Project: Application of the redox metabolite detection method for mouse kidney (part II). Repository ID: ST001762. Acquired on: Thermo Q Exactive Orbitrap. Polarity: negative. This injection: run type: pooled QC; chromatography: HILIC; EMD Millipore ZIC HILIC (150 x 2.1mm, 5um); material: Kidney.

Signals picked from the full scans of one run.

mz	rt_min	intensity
371.009	4.90	7.9e4
125.900	4.90	7.1e4
537.246	4.90	5.9e4
110.025	4.90	5.8e4
172.970	4.90	4.5e4
99.045	4.90	4.1e4
211.134	4.90	4.0e4
305.037	4.93	2.4e5
174.099	4.93	2.2e5
327.045	4.93	1.0e5
185.155	4.93	8.8e4
213.186	4.93	8.6e4
309.034	4.93	7.9e4
116.035	4.93	5.7e4
112.017	4.93	5.7e4
446.099	4.93	5.3e4
220.147	4.93	5.1e4
348.069	4.93	4.9e4
144.030	4.93	4.8e4
509.218	4.93	4.2e4
133.014	4.93	4.1e4
408.142	4.95	9.7e4
321.011	4.95	6.3e4
435.090	4.95	6.3e4
232.925	4.95	2.2e5
487.132	4.95	1.1e5
207.139	4.95	7.6e4
146.025	4.95	5.5e4
443.108	4.95	4.3e4
83.014	4.95	4.1e4
411.124	4.95	3.8e4
107.934	4.98	1.1e5
266.048	4.98	6.8e4
157.051	4.98	4.8e4
137.967	4.98	4.6e4
122.033	4.98	4.3e4
199.134	4.98	3.7e4
118.041	5.00	4.8e4
229.959	5.00	4.3e4
316.991	5.00	4.3e4
